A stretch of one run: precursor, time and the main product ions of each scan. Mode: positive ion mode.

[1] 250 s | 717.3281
717.3315 100
715.2220 3
680.9680 3
571.2715 3
438.5352 3
365.1926 3
316.9593 3
301.1549 3
199.1379 3
89.0597 7

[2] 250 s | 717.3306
717.3308 100
715.3398 3
589.2836 3
545.1315 2
483.2166 4
376.0342 3
357.2801 2
337.1688 4
199.1352 13
164.0764 2

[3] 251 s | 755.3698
753.4204 68
650.3139 24
649.3101 48
477.2347 27
433.2100 100
323.1677 26
261.1320 31
217.1066 56
173.0802 39
155.0713 62

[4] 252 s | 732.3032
732.3062 100
653.3629 4
635.3995 5
537.9368 3
517.1940 3
291.0811 7
229.1432 6
220.0049 3
199.1308 4
142.0955 4

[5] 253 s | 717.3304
717.3297 100
715.3870 1
630.3059 1
589.2783 1
483.2219 1
473.1988 1
385.1486 1
199.1303 1
155.0697 1
89.0613 1

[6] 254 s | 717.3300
717.3289 100
589.2833 1
571.2709 1
483.2158 1
473.1979 1
385.1466 2
251.0641 1
199.1368 2
173.0824 1
81.0706 1

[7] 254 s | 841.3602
841.3581 100
839.5186 3
838.3577 11
837.3586 5
766.0507 3
735.2975 4
604.6836 3
477.1506 3
393.2140 3
261.1295 3

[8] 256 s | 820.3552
820.3579 100
792.4946 3
650.2496 4
403.1271 3
300.1058 3
277.1470 3
236.1278 3
229.1520 3
217.1083 13
155.0686 4

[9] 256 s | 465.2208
465.2227 100
462.2454 9
412.4009 7
385.1721 6
337.0278 6
279.0653 6
230.0907 6
155.0723 5
143.1063 5
111.0437 6

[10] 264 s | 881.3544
881.3502 100
879.3887 6
879.3405 9
861.3818 6
648.2578 10
557.2225 6
255.1353 11
253.1639 5
219.0703 6
155.0634 7

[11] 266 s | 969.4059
969.4061 100
967.3847 4
967.3030 3
966.4222 3
965.4491 4
965.4145 3
827.4320 3
497.2477 3
217.1092 4
166.0138 3

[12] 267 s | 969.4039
969.4023 100
967.4723 4
965.4474 4
965.3966 4
893.0595 4
735.2980 4
659.4086 4
557.2273 3
502.2609 3
171.1086 3

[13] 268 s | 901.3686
901.3651 100
899.5104 13
885.4739 8
881.5150 9
795.3304 8
715.3247 8
647.2501 17
621.2559 20
429.1240 10
155.0684 8

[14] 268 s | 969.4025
969.4064 100
967.4765 5
966.4303 4
965.3800 4
953.4853 3
557.2248 5
553.9602 4
155.0676 5
149.0698 4
141.0829 3

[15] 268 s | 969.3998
969.4037 100
967.4507 8
966.4484 6
965.4046 7
965.3692 5
523.2328 5
507.1479 6
441.3941 5
365.1056 5
193.0992 6

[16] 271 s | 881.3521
881.3510 100
879.3376 3
843.4108 1
665.2651 3
648.2390 3
647.2509 5
621.2588 4
473.2002 4
431.1531 2
405.1698 3

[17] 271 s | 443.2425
441.2098 33
425.2284 100
407.2234 84
361.2196 36
265.1500 37
254.1645 42
237.1373 48
230.1030 35
185.0982 33
95.0490 54

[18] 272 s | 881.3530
881.3514 100
735.3001 2
665.2433 1
648.2380 2
647.2342 4
621.2515 2
473.2049 4
431.1499 1
405.1682 3
217.1068 1

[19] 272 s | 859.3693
859.3696 22
713.3149 29
607.2415 36
497.2104 22
433.2072 50
281.1128 41
219.0764 59
217.1068 100
173.0820 56
155.0695 80

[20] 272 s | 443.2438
443.2472 100
441.2065 22
425.2286 24
407.2226 35
404.7417 12
379.2335 11
348.2105 11
264.1527 13
251.1428 11
162.1064 10

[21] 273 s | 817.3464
817.3464 100
815.3336 1
814.3970 1
813.3951 1
689.3029 1
601.2477 1
434.2150 1
385.1467 1
173.0803 1
155.0706 1

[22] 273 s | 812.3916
812.3918 76
777.3599 24
649.3043 25
561.2501 16
434.2101 16
433.2076 77
389.1829 45
217.1076 88
173.0812 100
155.0709 81

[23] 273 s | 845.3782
845.3767 100
700.3211 2
699.3188 2
506.1425 2
473.1973 2
289.0348 4
288.0297 3
245.0427 1
228.1371 2
173.0807 3

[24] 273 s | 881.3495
881.3517 100
879.3199 4
877.3209 7
849.3118 4
431.1315 4
405.1640 7
377.0946 4
289.0506 4
281.1116 6
155.0724 5

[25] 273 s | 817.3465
817.3468 100
814.4026 1
813.3907 1
689.2987 1
601.2479 1
473.2028 1
217.1067 1
173.0806 1
155.0722 1

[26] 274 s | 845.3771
845.3759 100
843.3909 2
841.4116 2
717.3230 2
611.2690 2
483.2130 2
375.0960 2
289.0380 4
288.0269 2
217.1104 2

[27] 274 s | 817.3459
817.3463 100
815.3295 1
814.4008 1
813.3984 1
689.3038 1
671.2921 1
218.1113 1
217.1077 1
173.0816 1
155.0712 1

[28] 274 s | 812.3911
812.3897 91
777.3453 20
649.3087 20
601.2444 17
561.2557 22
433.2082 100
389.1819 39
217.1071 81
173.0816 82
155.0701 76

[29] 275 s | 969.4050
969.4056 100
965.4561 1
735.2877 3
647.2437 3
621.2565 1
537.1985 1
493.2096 1
473.2003 3
431.1438 1
217.1039 2

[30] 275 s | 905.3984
905.3995 100
901.4387 1
866.4041 1
689.3024 1
671.2930 1
434.2057 1
433.2055 1
227.1336 1
217.1093 1
155.0697 1

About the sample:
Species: Homo sapiens
Acquired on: maXis
Preparation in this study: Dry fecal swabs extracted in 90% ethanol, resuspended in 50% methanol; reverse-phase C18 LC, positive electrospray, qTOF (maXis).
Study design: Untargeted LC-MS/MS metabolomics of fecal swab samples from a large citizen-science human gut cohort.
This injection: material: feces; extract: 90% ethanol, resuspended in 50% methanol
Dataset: AmericanGut3K dataset
Keywords: Fecal
